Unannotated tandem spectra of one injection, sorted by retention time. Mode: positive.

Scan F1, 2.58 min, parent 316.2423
#m/z	相対強度
105.033	27
149.060	100
150.064	12
153.072	17
157.135	17
175.072	10
195.169	8
203.143	15
211.017	8
244.131	17
249.067	8
271.095	11
279.137	22
300.125	9

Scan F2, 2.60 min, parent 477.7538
#m/z	相対強度
129.108	61
137.060	73
213.046	53
232.101	60
240.138	52
297.114	71
305.136	53
309.110	56
315.120	100
317.132	73
392.127	84
459.712	63
469.217	60
475.045	53

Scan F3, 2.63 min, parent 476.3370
#m/z	相対強度
133.086	23
134.090	2
177.112	20
221.137	8
265.164	8
309.190	3
327.200	3
353.218	2
371.226	4
415.255	6
459.280	100
460.284	19
461.286	6

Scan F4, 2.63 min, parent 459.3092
#m/z	相対強度
123.082	6
131.067	7
133.085	100
134.090	8
175.098	13
177.112	86
221.140	49
222.141	8
265.165	20
283.176	8
327.208	10
340.106	5
371.228	12
389.242	5

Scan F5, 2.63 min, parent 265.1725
#m/z	相対強度
105.033	30
115.055	56
145.068	27
173.059	71
190.059	28
203.070	33
205.085	89
206.093	34
207.099	100
217.088	45
220.095	27
247.144	98
248.146	27
249.147	27

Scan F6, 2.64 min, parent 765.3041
#m/z	相対強度
159.043	75
259.142	69
307.099	89
318.113	69
339.075	69
343.193	75
369.183	89
401.076	69
401.151	100
440.144	75
603.208	92
616.353	75
693.979	75
746.945	78

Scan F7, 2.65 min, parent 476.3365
#m/z	相対強度
133.086	29
177.112	31
211.069	3
221.138	6
265.162	6
267.156	9
283.179	3
309.190	9
371.224	5
415.250	5
441.274	5
459.279	100
460.282	24
461.280	6

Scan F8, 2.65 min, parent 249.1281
#m/z	相対強度
103.054	30
115.055	100
128.060	68
129.068	71
131.049	31
141.070	62
145.062	32
157.065	38
159.080	32
187.074	77
189.091	37
204.080	39
219.097	69
221.117	74

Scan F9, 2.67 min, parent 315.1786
#m/z	相対強度
103.055	8
105.033	25
115.056	8
128.064	12
131.047	15
149.059	100
150.063	11
165.067	11
211.074	40
225.092	15
237.092	10
238.097	14
279.137	99
280.142	22

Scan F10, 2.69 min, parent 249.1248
#m/z	相対強度
104.064	24
107.085	34
115.054	67
131.048	37
146.074	26
159.080	41
160.051	35
172.046	24
173.059	55
178.063	27
187.075	100
203.072	23
231.101	40
231.124	38

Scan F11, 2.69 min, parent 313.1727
#m/z	相対強度
103.054	19
105.033	17
109.030	7
120.081	68
149.059	100
150.059	21
151.039	36
166.086	9
225.089	10
237.086	13
279.136	9
295.079	13
295.129	9
311.157	8

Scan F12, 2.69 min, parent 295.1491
#m/z	相対強度
111.120	8
123.053	7
139.045	7
209.119	8
224.063	9
229.047	7
233.078	11
236.065	10
242.057	9
259.108	13
277.117	100
277.304	8
279.085	10
293.144	8

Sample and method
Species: Homo sapiens
Acquired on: maXis
Material: skin swab
Title: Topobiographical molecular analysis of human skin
